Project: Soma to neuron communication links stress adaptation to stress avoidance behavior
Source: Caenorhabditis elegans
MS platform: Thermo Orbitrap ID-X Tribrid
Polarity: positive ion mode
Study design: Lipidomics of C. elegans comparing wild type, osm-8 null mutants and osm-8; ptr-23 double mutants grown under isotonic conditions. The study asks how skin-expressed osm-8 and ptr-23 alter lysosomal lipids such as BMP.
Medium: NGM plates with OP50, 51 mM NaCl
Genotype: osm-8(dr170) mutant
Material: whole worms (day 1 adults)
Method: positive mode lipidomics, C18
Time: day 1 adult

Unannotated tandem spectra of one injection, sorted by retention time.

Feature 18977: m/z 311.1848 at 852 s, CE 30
50.5375  100
116.9476  99
74.5321  95
65.8183  88
61.9197  85

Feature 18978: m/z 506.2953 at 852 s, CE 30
70.0358  100
226.9900  78
295.3170  76
262.0449  68
436.1471  67

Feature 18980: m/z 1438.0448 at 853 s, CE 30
184.0726  100
1149.5852  30
1071.5873  27
255.0195  25
151.8269  25
592.6456  24
381.8250  22

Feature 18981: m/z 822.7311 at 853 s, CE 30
146.9819  100
639.5326  85
184.0737  78
763.5295  38
617.5504  32
539.5022  28
762.4047  27
294.8469  24
141.0927  23
115.0076  22

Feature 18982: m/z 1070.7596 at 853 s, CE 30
551.3325  100
820.9081  75
976.8054  70
224.1313  66

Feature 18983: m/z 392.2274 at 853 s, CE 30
149.0232  100
150.0265  48
71.0855  18
95.0498  8
64.0017  8

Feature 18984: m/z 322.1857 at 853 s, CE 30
141.0513  100
79.8935  99
69.9594  99
64.0182  98

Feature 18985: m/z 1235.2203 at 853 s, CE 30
640.4032  100
781.2703  98
180.9408  94
495.0310  90
414.3449  89
375.3183  86

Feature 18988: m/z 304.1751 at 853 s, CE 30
213.1179  100
78.9177  100
61.7128  96
113.0592  92
103.4710  80

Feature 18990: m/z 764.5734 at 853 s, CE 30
102.1276  100

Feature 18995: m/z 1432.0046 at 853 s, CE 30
627.5334  100
628.5370  81
341.3059  65
342.3104  18

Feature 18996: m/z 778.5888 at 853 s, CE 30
184.0731  100
116.1432  62
185.0764  30
186.0777  16
86.0966  4
116.1071  4
184.0518  3
124.9996  3

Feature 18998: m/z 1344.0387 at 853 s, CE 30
607.3907  100
551.3281  96
608.3941  82
664.4567  78
663.4534  73
495.2656  69
552.3314  65
496.2689  40
439.2030  8
609.3975  7
665.4584  5
440.2067  4
553.3326  3

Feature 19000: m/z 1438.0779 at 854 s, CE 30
184.0733  100
1098.1556  24
227.3761  20
252.5480  19
532.6971  19

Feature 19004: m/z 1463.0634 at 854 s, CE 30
184.0730  100
207.9091  13
424.5967  13
204.7217  11

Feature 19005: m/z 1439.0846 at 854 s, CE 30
184.0726  100
495.8811  17
302.0095  17
744.8738  17
398.9502  15

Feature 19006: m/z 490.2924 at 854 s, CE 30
72.0446  100
88.6016  69
69.2926  68
131.3261  64
353.8631  58

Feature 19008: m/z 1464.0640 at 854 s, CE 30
184.0731  100
501.5366  12
535.6567  12
168.3998  11
167.3645  10

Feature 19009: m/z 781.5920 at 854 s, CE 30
118.1223  100
119.1259  13
86.0961  3

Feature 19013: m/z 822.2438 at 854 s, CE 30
146.9811  100
639.5334  77
184.0731  61
617.5501  35
763.5233  34
504.1284  19

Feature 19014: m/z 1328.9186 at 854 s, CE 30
496.2689  100
552.3318  87
495.2660  75
608.3941  63
497.2726  57
551.3284  55
553.3344  52
609.3972  43
607.3910  32
664.4567  24
440.2067  21
665.4595  19
439.2024  17
554.3334  13

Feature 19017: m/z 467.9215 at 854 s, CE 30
89.0597  100
133.0859  88
188.0714  50
454.9742  50
420.2901  45
263.8341  44

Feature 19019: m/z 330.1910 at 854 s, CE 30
66.7897  100
115.9726  93
110.2901  89
66.2906  84
115.9625  83
135.2142  82
167.6788  80
96.1310  73

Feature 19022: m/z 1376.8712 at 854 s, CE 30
737.8808  100
193.2793  98
274.7225  97
389.8697  91

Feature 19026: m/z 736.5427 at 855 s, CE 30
495.2686  100
607.3895  91
551.3309  91
663.4602  46
381.3892  32
615.1175  29
219.0773  27
285.0975  26

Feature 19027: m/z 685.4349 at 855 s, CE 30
685.4351  100
76.1598  6

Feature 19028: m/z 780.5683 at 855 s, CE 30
118.1224  100
86.0963  2
116.1434  2

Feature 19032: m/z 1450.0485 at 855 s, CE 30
184.0734  100
496.1441  21
1284.7770  20
1437.6622  20
750.0502  19
1304.9833  19

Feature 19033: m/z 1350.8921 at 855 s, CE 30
686.4382  100
687.4422  95
685.4354  43
688.4450  28

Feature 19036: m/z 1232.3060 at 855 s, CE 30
961.7418  100
214.3365  91
214.5360  84
160.5903  83
498.9404  77

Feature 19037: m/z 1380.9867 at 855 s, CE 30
577.5190  100
578.5262  14
416.9185  4
946.8807  3
446.5038  3
578.4254  3

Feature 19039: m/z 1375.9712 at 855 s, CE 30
609.3969  100
497.2706  71
554.3398  67
496.2791  55
494.9131  53
1277.7434  50
607.3856  49
738.1117  47
666.4691  46
162.0041  43

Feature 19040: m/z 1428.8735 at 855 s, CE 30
600.0560  100
1290.8997  99
184.0738  96
1087.9161  84
973.6752  81
217.1827  80

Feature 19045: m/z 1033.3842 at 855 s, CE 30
491.5789  100
110.0128  96
871.3022  94
573.4651  89
790.4854  87
124.8319  86
940.2381  85
119.9539  85
109.1335  84
201.8866  83
697.0782  83
483.7042  82
208.1485  82
290.2581  82

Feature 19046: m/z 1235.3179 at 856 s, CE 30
615.4286  100
702.2186  98
491.6602  92
422.7708  89

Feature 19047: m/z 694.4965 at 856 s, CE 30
495.2661  100
551.3299  92
607.3880  78
663.4502  37
439.2056  17
424.4582  10
582.0312  8
301.2754  8

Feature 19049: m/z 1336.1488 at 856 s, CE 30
178.6651  100
385.4612  90
689.7598  88
670.1567  86
255.4245  83

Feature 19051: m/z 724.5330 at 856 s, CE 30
496.2699  100
553.3339  58
497.2736  55
608.3948  49
665.4646  42
495.2652  34
609.4000  34
552.3343  30
607.4023  30

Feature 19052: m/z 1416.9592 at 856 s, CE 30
612.5438  100
611.5415  73
1278.8147  23
613.5516  23
227.9990  16

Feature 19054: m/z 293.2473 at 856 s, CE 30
92.6841  100
52.8953  89
134.8788  88
54.1687  85
50.7715  84
63.1474  80
183.1045  75

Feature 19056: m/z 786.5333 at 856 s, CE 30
184.0732  100
124.0866  3
86.0962  3

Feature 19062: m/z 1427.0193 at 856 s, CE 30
220.2553  100
442.3448  94

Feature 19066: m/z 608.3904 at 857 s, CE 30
496.2687  100
495.2653  40
440.2062  34
552.3311  32
439.2030  22
383.1404  8
384.1439  7
551.3278  7
608.3937  5
497.2717  3

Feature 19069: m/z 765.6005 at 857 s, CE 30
102.1277  100
103.1309  14

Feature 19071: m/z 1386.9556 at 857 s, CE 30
551.3287  100
664.4682  75
607.3983  73
663.4574  73
608.3934  71
495.2620  57
1136.3000  56
223.9681  50
866.3007  46
1367.5775  44

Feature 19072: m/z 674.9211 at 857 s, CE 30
243.3505  100
207.8163  92
600.5485  87
203.5533  85
553.3939  85

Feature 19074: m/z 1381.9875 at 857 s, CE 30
577.5181  100
578.5217  72
1092.5641  7
237.0798  5

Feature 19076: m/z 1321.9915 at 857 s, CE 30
215.4542  100
362.4777  94
348.5757  88

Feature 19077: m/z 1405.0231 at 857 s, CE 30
571.5529  100
570.5460  92
607.3936  22
340.3206  21
551.3276  20
833.3632  19

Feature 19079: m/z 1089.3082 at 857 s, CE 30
497.2610  100
232.3671  94

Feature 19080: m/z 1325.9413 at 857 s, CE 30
495.2655  100
551.3282  93
607.3907  67
663.4523  26
439.2033  17
552.3317  9
496.2686  8
608.3937  7
664.4525  3
383.1411  3

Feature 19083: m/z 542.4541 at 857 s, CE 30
184.0789  100
429.7727  99
236.7485  86
198.9841  85

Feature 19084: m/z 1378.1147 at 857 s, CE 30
921.5635  100
1189.7413  97
152.3606  91

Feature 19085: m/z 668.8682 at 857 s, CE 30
500.2787  100
556.3422  90
499.2744  83
555.3383  64

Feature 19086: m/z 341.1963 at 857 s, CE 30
116.4252  100
181.1875  97
236.9793  92
54.6132  84
110.1589  82
51.6500  81
114.6721  81

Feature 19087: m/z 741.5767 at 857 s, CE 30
571.5496  100
570.5432  23
80.0494  16
250.2516  6
251.2559  5
225.2209  5
95.0849  4
272.2946  4
109.1012  3
117.1558  3
121.1003  3
682.6256  3
97.9661  3
115.8933  3

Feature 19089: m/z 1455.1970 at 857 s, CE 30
995.5598  100
531.3470  98
156.3876  90
716.7761  87
152.4642  85

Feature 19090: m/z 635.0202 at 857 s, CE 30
184.0724  100
281.9411  67
131.5407  63
496.6346  62
281.9007  59

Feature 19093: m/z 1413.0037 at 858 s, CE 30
1029.7181  100
1333.8500  83
162.5026  74

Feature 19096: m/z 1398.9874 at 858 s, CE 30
428.4485  100
955.2488  96
789.3563  95
261.0061  91
918.9500  90
475.1462  86

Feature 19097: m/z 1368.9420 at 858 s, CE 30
607.3936  100
551.3262  85
663.4498  68
495.2671  67
152.0900  12

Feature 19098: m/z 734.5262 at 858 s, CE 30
565.5190  100
378.0883  85
320.0717  78
360.2783  78
150.1921  67

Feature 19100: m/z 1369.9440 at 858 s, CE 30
607.3907  100
551.3284  97
663.4532  83
495.2649  67
439.2051  7
664.4627  4
552.3290  4
551.2195  4
608.3963  3
321.9920  2
219.9692  2

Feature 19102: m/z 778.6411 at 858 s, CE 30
184.0730  100
116.1431  39
185.0764  30
186.0777  21
86.0965  4
116.1074  3
496.1233  2
315.7728  2

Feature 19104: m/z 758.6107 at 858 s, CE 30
184.0731  100
250.2527  28
560.5383  7
238.2544  6
578.5580  4
86.0967  3
758.6013  3
263.8643  3
268.2644  3
350.4326  3
236.2381  3
213.2489  3
118.9884  2
195.1972  2

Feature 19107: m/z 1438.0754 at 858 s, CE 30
184.0735  100
262.0189  44
224.8708  39

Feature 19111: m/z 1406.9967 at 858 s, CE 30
603.5327  100
1276.4144  20
374.8200  18
972.8050  17
237.7653  15

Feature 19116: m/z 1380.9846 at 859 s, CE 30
578.5228  100
577.5195  70
579.5289  39
1200.6927  31
246.8129  26

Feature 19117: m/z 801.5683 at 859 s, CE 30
184.0732  100
185.0765  10
86.0962  3
124.9995  2

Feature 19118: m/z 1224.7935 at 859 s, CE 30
963.1022  100
874.0917  89
213.1788  77

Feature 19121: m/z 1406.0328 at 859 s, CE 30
603.5340  100
151.5992  78
147.6758  62
306.8184  57

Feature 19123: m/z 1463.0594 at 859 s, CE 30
184.0731  100
1073.5677  61
328.7744  50

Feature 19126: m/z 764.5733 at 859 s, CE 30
102.1276  100

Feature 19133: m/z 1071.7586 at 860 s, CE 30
228.2960  100
122.8800  92
352.3972  91
459.8456  89

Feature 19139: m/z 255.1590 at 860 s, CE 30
237.1846  100
95.0853  78
66.8252  73
79.4107  72
134.7869  71
150.3251  67

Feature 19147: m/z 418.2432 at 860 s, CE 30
53.9557  100
56.9182  99
142.7549  88
83.1323  83
126.5732  81
255.5860  80
287.4633  75

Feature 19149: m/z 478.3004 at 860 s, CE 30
88.1117  100
372.6759  13
85.0644  12
95.8614  11

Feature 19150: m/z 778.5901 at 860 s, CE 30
184.0732  100
185.0767  29
186.0776  25
116.1428  16
184.0523  4
104.0498  4
549.7734  4
697.0175  3
103.0958  3

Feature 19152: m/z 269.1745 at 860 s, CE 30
169.8533  100
137.2413  93
161.2268  88
64.7787  85
50.9029  84
116.6274  83
191.0293  80

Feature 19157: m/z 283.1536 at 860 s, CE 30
283.1575  100
221.4767  67
76.4917  67
262.3454  65
266.2088  64
142.4980  62
91.9644  61
152.4538  61
99.6209  61
139.7984  60
245.5796  58

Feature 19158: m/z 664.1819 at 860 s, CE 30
495.2657  100
551.3284  56
496.2691  37
439.2032  27
552.3316  25
607.3911  21
608.3941  10
440.2065  7
383.1404  5

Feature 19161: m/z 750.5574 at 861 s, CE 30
88.1120  100

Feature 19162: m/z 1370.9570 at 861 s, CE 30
663.4536  100
607.3899  93
551.3284  91
495.2666  61
608.3972  11
552.3305  9
664.4587  8
551.4319  8
663.5841  7
439.2081  5
817.7298  4
237.2011  4
486.2097  4
479.0568  4

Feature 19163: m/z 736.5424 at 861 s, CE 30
225.7618  100
607.3916  80
219.3640  77
268.4899  76
176.7163  75
129.6133  72
80.1669  71
297.6566  68
97.7292  67

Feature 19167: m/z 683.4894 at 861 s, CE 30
553.3359  100
497.2703  100
554.3301  91
410.0222  60
79.0787  55

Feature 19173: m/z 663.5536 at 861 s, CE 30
495.2652  100
551.3279  58
439.2029  26
607.3906  23
496.2688  12
552.3315  8
663.5540  7
383.1407  4
608.3932  3
440.2057  3

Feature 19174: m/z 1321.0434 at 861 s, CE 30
607.3895  100
551.3284  56
1038.9938  54
713.9539  51
390.2553  47

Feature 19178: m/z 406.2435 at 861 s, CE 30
63.5586  100
130.7855  91
80.6531  90
170.9897  85
346.6609  84
173.3417  80
53.8806  80
129.7444  71

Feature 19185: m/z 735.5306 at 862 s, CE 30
189.8999  100
94.8916  92
372.7235  89
220.0275  82

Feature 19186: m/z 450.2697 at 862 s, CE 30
88.1121  100
365.9089  46
238.3651  46
68.2144  46
68.8052  43
355.5794  43
57.4080  41

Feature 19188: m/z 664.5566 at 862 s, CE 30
496.2689  100
552.3314  65
495.2654  40
608.3940  27
440.2061  22
551.3284  14
439.2029  13
497.2717  7
553.3326  5
384.1448  3
383.1417  3
609.3929  3
607.3902  2
